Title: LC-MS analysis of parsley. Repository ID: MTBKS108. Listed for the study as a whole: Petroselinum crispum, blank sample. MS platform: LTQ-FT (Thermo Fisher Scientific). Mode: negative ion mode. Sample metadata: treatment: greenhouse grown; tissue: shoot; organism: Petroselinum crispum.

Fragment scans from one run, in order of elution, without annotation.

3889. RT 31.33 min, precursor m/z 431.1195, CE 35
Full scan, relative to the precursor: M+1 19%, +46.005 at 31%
mass/charge  Abundance (%)
125.0347  2
137.0084  5
138.0329  4
150.0542  8
150.9862  3
166.9451  5
167.9977  22
169.0020  5
179.0231  5
223.1434  4
239.1092  10
257.0882  20
283.2058  9
301.0940  100
343.2689  3
371.1900  2
389.1736  6
415.1034  65

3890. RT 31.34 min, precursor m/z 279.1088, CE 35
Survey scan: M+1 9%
mass/charge  Abundance (%)
89.0285  4
100.9824  6
113.0407  8
117.0526  100
118.9726  5
131.0052  2
143.0166  3
159.0818  6
178.9771  3

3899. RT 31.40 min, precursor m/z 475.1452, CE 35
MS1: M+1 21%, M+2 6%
mass/charge  Abundance (%)
156.9003  9
173.0699  10
175.0392  15
215.0754  4
299.1853  22
337.2252  3
338.9964  4
355.1834  3
357.1674  3
369.2091  8
395.3186  5
413.1084  12
415.1862  40
431.2789  3
439.1869  18
457.1875  100

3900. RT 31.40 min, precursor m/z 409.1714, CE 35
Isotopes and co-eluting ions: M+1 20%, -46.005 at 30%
mass/charge  Abundance (%)
161.0256  5
179.0715  8
277.1678  13
293.0529  2
363.1767  100

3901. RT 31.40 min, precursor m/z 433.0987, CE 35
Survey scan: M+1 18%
mass/charge  Abundance (%)
125.0203  3
149.9940  8
151.1357  3
167.0079  6
167.9811  26
169.0513  7
179.0630  4
222.9448  4
239.1574  11
257.0976  21
283.1568  11
301.0838  100
343.1664  4
389.1461  6
415.1758  68

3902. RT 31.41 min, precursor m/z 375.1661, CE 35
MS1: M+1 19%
mass/charge  Abundance (%)
151.1055  9
160.9950  8
194.2395  11
213.1420  12
235.2887  13
260.0885  32
314.9423  100
327.3244  9
329.2030  28
331.1585  45
339.3033  27
343.0737  7
347.0299  17
357.0768  18

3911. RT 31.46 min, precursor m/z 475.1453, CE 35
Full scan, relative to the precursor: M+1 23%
mass/charge  Abundance (%)
143.0352  2
156.8735  15
160.9343  4
173.1883  13
174.9909  16
215.0590  6
299.1165  16
337.0458  5
357.0140  7
369.1122  9
395.3228  11
413.1800  11
415.1871  49
439.2483  15
457.2361  100

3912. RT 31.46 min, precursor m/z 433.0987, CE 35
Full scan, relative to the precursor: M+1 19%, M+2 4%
mass/charge  Abundance (%)
124.9328  3
149.9932  7
167.9700  24
169.0422  9
179.0598  4
223.0039  5
239.0526  10
257.1456  18
283.1597  8
301.1029  100
343.1722  2
389.2478  7
415.1674  62

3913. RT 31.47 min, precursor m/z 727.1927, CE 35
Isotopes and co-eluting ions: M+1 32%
mass/charge  Abundance (%)
303.0860  4
321.0550  7
387.0460  7
405.0856  6
623.2402  12
709.1415  100

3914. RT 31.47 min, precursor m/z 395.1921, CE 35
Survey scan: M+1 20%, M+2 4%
mass/charge  Abundance (%)
161.0461  4
233.1904  12
263.1126  4
335.1765  5
349.1913  100
351.3008  6
377.2063  7

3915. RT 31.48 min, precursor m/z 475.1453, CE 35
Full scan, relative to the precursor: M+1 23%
mass/charge  Abundance (%)
157.0322  19
172.9747  16
174.9980  26
215.0887  13
299.1022  22
300.1347  15
358.2133  8
369.2004  9
370.1653  12
413.1156  11
414.2790  17
415.2560  34
416.2628  39
432.2770  10
439.2171  13
440.2154  10
457.2166  100
458.1920  87

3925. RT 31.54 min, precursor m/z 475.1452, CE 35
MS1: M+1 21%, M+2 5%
mass/charge  Abundance (%)
143.0013  3
156.9478  12
161.0700  2
173.1127  11
174.9711  16
191.1132  4
192.9289  2
214.9676  7
299.2017  17
339.2243  4
357.4144  2
369.1901  9
395.2165  6
413.1455  9
415.2536  41
439.2059  14
457.2408  100
